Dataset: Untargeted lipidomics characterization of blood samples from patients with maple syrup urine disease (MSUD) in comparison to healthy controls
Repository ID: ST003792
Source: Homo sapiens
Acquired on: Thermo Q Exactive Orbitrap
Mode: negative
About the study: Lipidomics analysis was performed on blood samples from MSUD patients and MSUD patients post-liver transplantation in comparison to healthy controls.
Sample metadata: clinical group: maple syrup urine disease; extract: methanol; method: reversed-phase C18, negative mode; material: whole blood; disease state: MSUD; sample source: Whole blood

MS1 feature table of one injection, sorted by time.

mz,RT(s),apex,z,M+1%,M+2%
507.515,221,4.3e4,-,-,-
870.624,221,2.7e4,-,-,-
750.699,222,7.4e4,1,52,-
933.777,222,6.2e4,-,-,-
708.688,222,1.7e5,1,55,-
687.579,222,5.6e4,-,-,-
782.725,222,5.4e4,-,-,-
959.793,222,4.4e4,-,-,-
614.564,222,2.4e4,-,-,-
511.359,222,4.5e4,-,-,-
680.552,222,3.3e4,-,-,-
677.551,223,1.6e5,1,49,-
704.569,223,1.0e5,-,-,-
495.304,223,2.2e4,-,-,-
341.174,223,2.1e4,-,-,-
960.762,223,1.1e5,1,62,-
764.715,223,6.8e4,-,-,-
986.780,223,5.4e4,1,95,-
752.714,223,4.9e4,-,-,-
688.583,223,3.4e4,-,-,-
837.548,223,2.4e4,-,-,-
215.128,224,2.4e4,-,-,-
834.758,224,4.5e4,-,-,-
753.662,224,2.5e4,-,-,-
885.550,224,2.4e4,-,-,-
766.730,225,5.5e4,-,-,-
667.516,225,2.7e4,-,-,-
761.559,225,1.0e5,1,62,39
810.756,225,4.1e4,-,-,-
467.411,225,3.6e4,-,-,-
729.627,225,3.6e4,-,-,-
135.894,225,2.6e4,-,-,-
239.129,225,2.5e4,-,-,-
359.172,225,2.3e4,-,-,-
717.614,226,1.0e5,-,-,-
905.660,226,4.0e4,-,-,-
153.868,226,3.5e4,-,-,-
759.499,226,3.3e4,-,-,-
586.532,226,3.3e4,-,-,-
425.110,226,2.8e4,-,-,-
